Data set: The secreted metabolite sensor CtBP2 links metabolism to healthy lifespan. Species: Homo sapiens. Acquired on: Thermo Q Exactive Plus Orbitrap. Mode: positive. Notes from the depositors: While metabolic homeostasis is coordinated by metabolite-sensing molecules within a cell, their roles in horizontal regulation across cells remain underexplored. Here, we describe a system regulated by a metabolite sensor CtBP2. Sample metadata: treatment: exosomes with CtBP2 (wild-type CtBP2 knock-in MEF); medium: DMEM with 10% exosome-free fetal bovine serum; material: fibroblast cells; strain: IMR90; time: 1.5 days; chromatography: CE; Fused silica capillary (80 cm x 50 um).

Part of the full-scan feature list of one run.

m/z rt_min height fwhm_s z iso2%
61.028 2.11 1.7e5 4 - -
150.969 2.46 2.6e5 47 1 -
622.029 2.97 1.2e6 101 - -
122.924 3.23 1.1e7 2 - -
290.847 3.24 1.1e7 4 - -
206.886 3.24 7.1e6 4 - -
542.731 3.24 4.7e6 3 1 41
458.770 3.24 4.4e6 3 1 32
374.808 3.24 3.2e6 3 1 30
626.692 3.24 1.7e6 3 1 44
710.653 3.24 9.4e5 3 1 58
668.673 3.24 5.1e5 3 - -
794.613 3.24 5.0e5 3 - -
752.632 3.24 3.9e5 2 - -
584.711 3.24 3.9e5 3 - -
878.574 3.24 3.4e5 2 - -
836.593 3.24 2.7e5 2 - -
60.302 3.24 2.6e5 3 - -
292.845 3.25 2.7e6 4 1 10
208.884 3.25 1.2e6 5 1 1
669.672 3.25 6.2e5 3 1 17
753.632 3.25 5.4e5 3 1 27
795.613 3.25 4.4e5 3 - -
796.612 3.25 4.2e5 3 1 15
837.592 3.25 4.0e5 3 1 27
546.727 3.25 3.7e5 4 1 -
585.710 3.25 3.2e5 3 1 14
879.574 3.25 3.2e5 3 - -
880.573 3.25 2.9e5 3 1 19
462.765 3.25 2.6e5 5 1 -
630.688 3.25 1.6e5 4 1 12
122.924 3.26 1.2e7 4 - -
65.060 3.26 3.0e5 4 - -
124.922 3.26 1.2e6 4 1 -
124.922 3.30 9.0e5 2 - -
122.924 3.32 1.7e6 2 - -
659.985 3.33 7.9e5 15 1 15
708.112 3.49 2.2e5 3 1 -
203.223 3.50 4.9e5 2 1 -
659.985 3.58 4.7e5 11 1 9
72.081 3.69 1.8e5 2 - -
150.969 4.03 2.2e5 7 - -
146.996 4.07 4.8e5 2 - -
162.991 4.07 2.7e5 3 - -
153.007 4.08 9.5e5 2 - -
165.007 4.08 5.4e5 2 1 -
167.022 4.08 2.7e5 2 - -
88.952 4.08 2.2e5 2 - -
209.033 4.08 1.9e5 2 1 2
65.060 4.09 3.2e5 2 - -
84.960 4.09 6.7e5 2 - -
622.029 4.18 9.4e5 50 1 2
226.951 4.28 3.6e6 3 1 1
362.926 4.28 1.1e6 3 1 2
430.913 4.28 9.9e5 3 1 2
498.901 4.28 7.0e5 3 1 2
566.888 4.28 4.7e5 3 1 3
634.875 4.28 2.8e5 3 1 2
702.862 4.28 2.2e5 3 1 2
532.894 4.28 1.9e5 3 - -
464.907 4.28 1.8e5 3 - -
600.882 4.28 1.5e5 3 1 -
644.010 4.28 4.6e5 6 1 2
65.060 4.28 2.1e5 3 - -
90.977 4.29 2.3e6 2 1 1
242.925 4.31 2.1e5 3 1 7
659.984 4.35 5.2e5 5 1 -
131.019 4.37 7.3e5 2 - -
165.024 4.37 3.3e5 2 - -
133.034 4.38 6.5e6 3 1 13
132.998 4.38 3.2e6 3 - -
86.993 4.38 3.1e6 3 - -
232.999 4.38 2.8e6 2 1 24
218.983 4.38 2.3e6 2 1 1
123.014 4.38 1.5e6 2 1 15
114.987 4.38 9.5e5 2 1 -
120.022 4.38 4.5e5 3 - -
134.995 4.38 3.9e5 2 1 -
152.009 4.38 3.0e5 2 1 3
119.019 4.39 2.0e7 3 1 16
137.029 4.39 8.2e6 3 1 13
105.003 4.39 5.6e6 2 1 15
151.009 4.39 2.9e6 3 1 13
120.019 4.39 2.7e6 3 1 1
247.014 4.39 8.6e5 3 1 30
68.982 4.39 8.3e5 3 - -
234.000 4.39 6.1e5 2 1 15
167.022 4.39 5.6e5 3 1 -
219.984 4.39 4.8e5 2 1 10
166.025 4.39 4.3e5 3 1 4
88.990 4.39 4.1e5 3 - -
134.037 4.39 3.0e5 2 - -
332.963 4.39 1.8e5 2 - -
123.014 4.40 1.9e6 4 1 11
149.029 4.40 6.2e5 4 1 15
153.042 4.41 8.9e5 3 1 -
152.046 4.41 8.3e5 3 1 3
65.060 4.41 4.5e5 4 1 -
179.040 4.41 2.7e5 3 1 17
138.030 4.42 6.0e5 3 - -
106.004 4.42 1.8e5 2 - -
659.984 4.43 5.2e5 18 1 8
137.029 4.47 3.9e5 4 - -
137.029 4.56 3.8e5 3 - -
158.963 4.56 1.8e5 2 - -
321.249 4.72 3.9e5 2 - -
162.132 4.72 2.5e5 2 1 -
137.029 4.78 1.5e6 2 1 14
151.045 4.78 4.7e5 2 1 13
150.969 4.78 4.6e5 2 1 6
151.009 4.78 3.2e5 2 1 11
165.024 4.78 2.6e5 2 1 13
138.030 4.78 1.8e5 2 1 -
84.960 4.78 1.7e5 2 - -
659.985 4.79 4.7e5 3 1 8
137.029 4.79 2.6e5 2 1 80
201.196 4.86 2.7e5 2 1 -
683.080 4.98 1.9e5 3 1 2
62.060 4.98 1.8e5 2 - -
622.029 5.05 9.5e5 35 - -
133.059 5.12 2.2e5 2 - -
265.111 5.13 1.8e6 2 1 4
298.187 5.14 1.7e5 2 1 -
88.076 5.21 1.9e5 2 1 -
213.098 5.21 1.6e5 2 1 -
659.984 5.27 2.3e5 13 1 8
246.181 5.32 2.5e5 3 1 1
147.113 5.37 2.9e7 2 1 -
104.107 5.37 1.1e7 2 1 -
148.116 5.38 1.9e6 2 1 -
130.086 5.38 1.9e6 2 1 -
84.081 5.38 8.1e5 2 1 -
293.218 5.38 7.1e5 2 1 -
105.110 5.38 3.8e5 2 1 -
65.060 5.39 3.5e5 2 1 1
147.113 5.43 8.6e5 2 - -
659.984 5.54 2.3e5 9 1 8
175.115 5.56 1.5e5 2 - -
176.122 5.57 1.6e6 2 1 -
176.116 5.57 3.4e5 2 1 -
349.230 5.57 2.2e5 2 1 -
175.115 5.57 1.6e5 2 - -
200.076 5.58 2.0e6 2 2 -
399.144 5.58 1.6e6 2 1 3
298.096 5.58 4.0e5 2 1 4
65.060 5.58 3.4e5 2 1 -
102.055 5.58 2.5e5 2 1 -
189.160 5.62 2.9e5 3 1 -
659.984 5.67 3.0e5 6 1 7
343.144 5.69 2.8e5 7 2 -
130.602 5.71 2.0e5 3 - -
110.071 5.73 9.6e5 2 1 -
311.145 5.73 8.6e5 2 1 -
157.073 5.73 3.3e5 3 1 -
156.080 5.73 2.4e5 2 1 49
156.073 5.73 2.0e5 3 - -
90.055 5.74 1.1e6 2 1 -
139.086 5.74 4.1e5 2 - -
65.060 5.74 3.1e5 5 1 -
90.055 5.75 2.0e6 2 1 -
141.102 5.75 7.2e5 2 - -
143.118 5.75 6.3e5 2 - -
254.149 5.75 1.5e5 3 1 -
137.071 5.76 1.2e7 3 1 -
139.086 5.76 6.3e6 3 1 -
141.102 5.76 2.5e6 3 1 -
138.074 5.76 8.5e5 3 1 4
114.128 5.76 7.1e5 2 1 -
140.090 5.76 4.3e5 3 1 4
273.134 5.76 2.0e5 2 1 -
128.107 5.76 1.9e5 2 1 -
122.060 5.76 1.5e5 2 - -
143.118 5.77 2.4e6 3 1 -
130.122 5.77 2.2e5 3 1 -
145.133 5.77 1.9e5 3 - -
144.605 5.80 1.5e5 3 - -
262.139 5.81 2.0e5 3 1 1
123.055 5.83 5.9e5 2 1 1
659.984 5.87 2.6e5 8 1 7
170.092 5.87 1.6e5 2 1 -
106.086 5.98 1.1e6 2 1 -
136.062 5.98 3.8e5 2 1 -
106.086 5.99 1.1e6 2 1 -
203.150 5.99 1.8e5 3 1 -
104.071 6.01 1.9e5 2 - -
104.071 6.04 6.4e5 2 1 1
659.984 6.05 1.9e5 3 1 7
188.115 6.13 4.1e5 3 2 -
150.969 6.25 1.5e5 12 - -
116.107 6.26 2.3e5 2 1 -
118.086 6.29 5.3e5 1 1 -
146.117 6.33 4.8e5 2 1 -
198.602 6.38 1.6e5 2 2 -
659.985 6.43 2.3e5 6 1 7
243.183 6.44 5.8e5 2 2 -
122.081 6.48 2.8e6 2 1 1
151.071 6.53 7.9e5 3 1 1
76.039 6.54 2.7e7 2 1 1
622.029 6.55 1.2e6 8 1 2
76.039 6.56 1.7e7 2 1 -
